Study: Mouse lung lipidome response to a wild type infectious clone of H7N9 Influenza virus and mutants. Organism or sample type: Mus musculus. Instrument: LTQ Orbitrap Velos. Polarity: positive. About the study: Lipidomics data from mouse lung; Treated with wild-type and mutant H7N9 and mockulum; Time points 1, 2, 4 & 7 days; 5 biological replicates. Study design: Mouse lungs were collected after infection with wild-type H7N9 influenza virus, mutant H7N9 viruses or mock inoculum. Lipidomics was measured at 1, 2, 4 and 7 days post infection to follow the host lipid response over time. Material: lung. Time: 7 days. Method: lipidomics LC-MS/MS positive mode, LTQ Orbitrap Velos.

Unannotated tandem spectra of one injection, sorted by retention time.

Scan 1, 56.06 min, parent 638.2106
# low
439.429	563.654	605.869
# mid
147.167	184.018	185.163	189.127	271.291	275.272	284.331	287.282	291.358	306.335	308.273	309.357	310.319	317.190	381.398	392.417	429.190	518.586	519.317	526.391	529.780	557.554	575.214	577.410	592.943	603.584	629.392
# high
355.130	581.299	582.421	619.619	620.691	621.454

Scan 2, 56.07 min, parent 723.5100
# low
185.024	186.080	364.209	387.384	471.167	511.528	533.660	539.614	540.332	569.425	576.919	577.732	593.647	596.860	600.420	608.382	621.468	635.711	646.616	649.505	663.695	665.542	678.610	679.553	680.551	687.558	706.626
# mid
184.040	625.635	705.488
# high
599.583	664.603

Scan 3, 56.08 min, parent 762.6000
# low
378.356	497.553	577.703	664.413
# mid
185.044	186.029	607.457
# high
184.061	663.544

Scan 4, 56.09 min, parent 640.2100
# mid
151.088	177.115	185.025	207.258	290.302	327.284	328.225	355.282	357.175	358.233	359.319	365.359	373.103	374.062	383.148	385.346	401.489	428.821	454.986	471.475	481.528	559.302	568.584	579.627	580.501	583.349	594.536	603.678	624.301
# high
283.277	289.326	307.366	311.173	621.702	622.552	623.373

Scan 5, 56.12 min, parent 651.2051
# mid
145.093	157.059	159.091	169.015	171.097	185.160	187.150	201.168	211.202	213.172	215.122	223.137	227.130	237.170	251.128	253.141	265.249	267.328	293.192	305.213	339.301	367.335	369.302	377.455	461.426	591.163	593.369	594.873	595.545	605.714	606.656	634.538
# high
184.048	341.390	632.595	633.635

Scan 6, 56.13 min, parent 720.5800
# low
478.433	479.357	480.430	481.513	551.604	577.669	702.767
# mid
185.002	186.035	579.631
# high
184.019

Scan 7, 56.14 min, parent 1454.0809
# low
392.206	478.356	479.383	480.795	677.751	706.472	721.840	723.007	737.503	786.682	820.872	852.703	859.748	900.759	901.828	902.703	903.634	917.600	918.848	919.807	1169.547	1197.866	1394.420	1436.340
# mid
732.732	733.584	748.641	749.638	750.736	1395.191
# high
718.731	719.638	720.641	734.660	735.609	736.648

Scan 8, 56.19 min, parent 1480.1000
# low
367.063	479.524	573.566	721.517	733.712	736.696	744.746	749.653	756.576	759.151	855.684	902.763	903.797	914.850	917.803	928.798	931.807	943.748	944.849	945.892	1431.358
# mid
734.589	745.660	746.638	774.654	775.775	776.747	1421.304
# high
718.631	719.650	720.636	732.584	748.692	760.646	761.629	762.736

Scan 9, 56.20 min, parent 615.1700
# mid
150.043	222.083	224.081	239.094	241.091	242.092	268.994	282.050	283.047	284.048	285.008	290.000	300.060	302.057	303.055	356.068	402.977	403.980	404.979	405.982	421.990	422.986	423.986
# high
149.044	151.041	221.082	223.079	286.008	287.005	288.005	289.002	301.057	357.066	358.066	359.063	360.063

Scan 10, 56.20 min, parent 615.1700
# low
221.158	222.105	223.047	224.091	224.983	270.020	271.068	282.053	283.103	284.042	285.101	372.039	373.198	374.095	375.161	376.081	494.203	581.124	596.841	598.116
# mid
355.165	356.098	582.157
# high
357.065	358.085	359.089	360.057

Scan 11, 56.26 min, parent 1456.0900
# low
309.195	732.745	750.592	767.518	873.535	879.513	907.581	920.896	1082.698	1225.899	1315.065	1332.894	1396.334
# mid
708.628	718.804	719.788	722.889	733.841	738.458	751.990	757.846	776.606	807.026	845.114	921.735	1053.712	1136.149	1397.184	1398.808	1438.123
# high
720.670	721.679	734.681	735.602	736.717	737.737

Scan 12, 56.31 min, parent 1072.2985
# low
251.263	265.948	266.999	267.963	281.069	282.070	297.155	298.940	325.008	326.093	342.092	369.313	446.167	462.350	519.149	520.341	577.089	578.148	668.283	689.495	800.320	1010.970	1022.168	1036.755	1039.297
# mid
341.062	355.075	356.000	371.055	372.080	429.169	430.028	445.197	503.108	504.155
# high
1038.230

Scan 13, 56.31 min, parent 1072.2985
# low
250.980	267.081	297.091	324.946	519.259	577.164	815.119	1018.659	1021.346	1035.833
# mid
281.039	341.039	371.212	429.182	445.140	503.124
# high
355.074	1037.219

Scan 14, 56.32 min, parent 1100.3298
# low
265.017	297.140	326.981	372.897	428.005	519.164	816.344	972.076	1022.389	1035.926	1038.943	1083.249	1083.993
# mid
250.976	267.020	282.133	325.093	342.123	371.147	372.040	445.060	446.204	498.465	520.230	577.276	578.186	886.915
# high
281.015	341.098	355.122	356.051	429.113	430.132	503.082	504.081	1038.163

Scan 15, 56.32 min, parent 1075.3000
# low
250.913	266.985	268.024	281.072	282.000	282.964	284.100	325.048	326.988	341.130	342.020	343.099	358.201	371.195	372.190	373.166	429.153	432.151	446.181	447.200	448.202	498.446	503.070	506.178	578.233	580.207	1024.260	1038.821
# mid
355.027	356.088	357.211	430.168	431.063	504.154	505.273
# high
1040.205

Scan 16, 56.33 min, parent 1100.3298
# low
248.965	250.968	265.020	297.104	326.962	355.732	359.141	369.170	375.407	415.150	472.353	489.076	498.460	503.919	593.407	651.407	667.241	741.067	799.111	815.150	889.337	1011.285	1021.144	1037.883
# mid
267.048	324.972	340.966	371.149	445.102	519.181	577.182
# high
281.021	355.083	429.149	503.081	1037.143

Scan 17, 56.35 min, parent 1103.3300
# low
415.275	1056.847
# mid
266.964	267.857	282.115	283.103	299.020	324.968	341.134	342.017	343.084	356.079	372.115	431.002	432.212	433.891	445.166	446.151	447.079	448.085	503.234	504.249	506.206	521.100	522.556	577.048	580.280	798.798	1023.525	1039.569
# high
281.153	355.118	357.089	430.121	505.217	1040.313

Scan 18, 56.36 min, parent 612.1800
# low
147.064	150.042	151.040	167.054	225.042	240.095	241.090	266.997	268.993	282.050	283.262	344.977	346.970	400.980	401.982	415.037	418.994
# mid
222.084	223.079	239.094	281.050	283.047	286.008	287.005	299.060	300.058	301.058	402.981	417.033	420.990
# high
149.044	221.083	285.008	355.068	356.068	357.065

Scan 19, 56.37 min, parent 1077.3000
# low
268.059	269.044	282.114	341.147	342.224	343.017	345.076	359.116	371.368	372.229	373.235	429.152	433.161	446.177	447.152	448.099	449.205	504.233	505.231	507.256	1026.353	1059.017
# mid
281.103	283.073	355.163	356.056	357.103	358.171	430.232	431.112	432.094	506.217	1041.341
# high
1042.273

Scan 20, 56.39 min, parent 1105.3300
# mid
250.947	252.909	267.277	281.053	282.152	283.990	343.043	344.033	345.286	371.156	372.180	376.024	417.186	418.045	430.286	431.215	432.171	446.235	505.058	507.237	507.999	522.129	568.469	626.434	981.531	1025.545	1040.613	1088.141
# high
283.078	354.964	356.040	356.987	358.020	447.151	506.210	1042.223

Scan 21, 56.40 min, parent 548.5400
# low
219.194	237.213	239.233	247.235	252.267	264.897	284.317	313.284	531.417
# mid
282.283	518.583
# high
264.248	530.574

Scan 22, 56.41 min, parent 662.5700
# low
184.152	269.279	309.328	315.337	345.763	362.403	363.335	387.372	503.359	521.302	525.550	528.609	543.710	545.666	551.847	588.651	599.591	607.671	609.750	620.616	625.782	626.653	630.720	646.666	647.475
# mid
313.312	314.370	339.234	340.417	341.406	389.367	606.414	617.563	627.637
# high
644.653	645.653

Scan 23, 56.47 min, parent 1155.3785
# low
833.804
# mid
311.216	403.293	408.287	444.720	478.441	512.577	519.192	589.470	647.608	786.761	803.702	809.667	858.802	900.681	949.896	953.716	962.672	967.582	1012.902	1035.738	1068.205	1112.093
# high
593.764	637.512	703.555	795.191	808.777	828.956	1137.650	1138.926

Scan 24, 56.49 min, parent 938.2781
# low
241.169	251.003	326.368	373.206	489.183	503.191	519.399	577.192	598.642	631.982	658.755	667.359	668.143	678.652	754.382	756.662	811.645	857.605	873.476	874.901	879.476	891.992	920.061
# mid
281.087	341.084	371.077	445.170	627.866	651.271	878.828	888.385	902.451
# high
355.091	429.109	889.355	903.367

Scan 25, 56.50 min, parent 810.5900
# low
185.122	524.426	526.426	625.655	626.598	627.623	669.629	749.644	752.601	792.611
# mid
750.601	751.564
# high
184.035

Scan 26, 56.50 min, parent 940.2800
# low
261.892	265.027	282.019	282.801	284.958	343.072	506.452	579.396	586.665	598.806	600.840	712.629	782.640	853.006	879.974	892.516
# mid
267.007	281.024	324.950	356.063	371.007	415.933	445.463	503.299	504.105	616.744	813.521
# high
355.095	357.142	429.141	430.064	431.090	447.050	890.645	891.302	905.285

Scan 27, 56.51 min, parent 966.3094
# low
207.017	267.090	297.100	311.089	355.941	430.265	444.368	577.108	623.638	647.626	667.222	709.901	726.710	741.354	756.811	766.667	852.945	872.887	884.666	888.414	902.683	919.910	930.878	948.925
# mid
281.041	340.958	371.126	445.134	503.163	519.253	651.234	889.344	903.406	947.941
# high
355.117	429.070

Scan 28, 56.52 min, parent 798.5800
# low
184.988	186.069	414.407	505.184	614.688	615.688	655.650	658.253	675.619	699.722	737.770	779.810	780.748
# mid
656.649	738.613	739.656
# high
184.020	657.647	755.563

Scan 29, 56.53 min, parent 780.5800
# low
183.993	365.284	387.270	418.314	419.328	420.374	597.513	611.620	637.648	638.781	640.642	737.568	761.667
# mid
388.312	389.337	390.305	391.297	392.309	393.329	394.316	721.532	762.644
# high
639.635

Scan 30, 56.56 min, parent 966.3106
# low
268.017
# mid
267.098	325.095	325.931	341.160	342.013	343.086	356.123	357.109	371.148	416.096	445.114	475.107	521.174	577.182	578.466	581.592	587.636	627.600	653.758	799.664	860.831	890.334	892.039	892.643	898.595	931.842
# high
280.968	355.106	373.243	429.144	430.143	431.088	891.419	905.371	951.238

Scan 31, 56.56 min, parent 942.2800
# mid
204.020	250.244	266.705	282.016	283.046	342.881	349.255	355.137	356.199	358.007	392.349	433.160	505.163	506.215	580.363	599.693	658.540	686.605	696.969	722.670	737.376	759.726	766.822	817.037	877.298	884.753	891.306	892.667	906.654	907.403	924.148	924.877
# high
357.068	429.115	430.991	893.338

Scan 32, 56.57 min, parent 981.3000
# mid
340.957	512.842	610.768	622.429	712.237	716.969	900.987
# high
267.123	311.369	355.124	370.196	430.249	488.104	493.017	526.622	613.532	692.486	748.727	787.705	811.792	853.816	909.928	962.969	963.998

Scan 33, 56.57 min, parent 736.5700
# low
124.999	294.314	295.317
# mid
185.076	186.077
# high
184.072

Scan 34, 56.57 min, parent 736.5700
# low
295.332	498.476
# mid
185.061	186.053
# high
184.045

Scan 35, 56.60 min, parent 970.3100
# mid
252.002	267.049	268.099	268.975	280.951	282.105	356.195	359.129	375.116	417.950	432.114	433.200	447.495	505.203	506.209	507.318	523.203	581.237	591.451	671.656	756.640	787.709	829.776	891.447	906.396	907.508	919.869	952.007	954.234
# high
355.171	357.076	429.207	430.068	431.126	892.543	893.356

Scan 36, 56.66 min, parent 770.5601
# low
93.070	95.085	97.101	107.085	109.101	121.101	123.116	124.999	135.116	146.981	163.147	267.267	271.240	332.293	342.307	363.288	565.516	587.497	711.485
# mid
341.303
# high
184.072	629.546

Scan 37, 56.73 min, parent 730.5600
# low
184.022	337.287	340.274	341.276	364.258	366.281	367.313	590.481	711.695
# mid
338.281	339.275	365.284	390.272	391.290	394.297	712.637
# high
392.311	393.316	589.594

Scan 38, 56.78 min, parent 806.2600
# low
124.999	163.059	223.063	311.096	312.096	313.093
# mid
238.078	239.074
# high
184.072	237.078

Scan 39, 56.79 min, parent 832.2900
# low
237.226	281.107	355.175	478.478	576.430	647.655	648.843	690.617	691.631	771.837	774.681	789.728	796.523	813.865	814.843
# mid
184.054	649.612	755.281	772.754
# high
773.636

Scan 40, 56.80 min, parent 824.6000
# low
186.083	509.535	538.540	640.638	681.728	682.665	764.653	765.569	766.632	781.690	806.809
# mid
184.945	683.653
# high
184.027
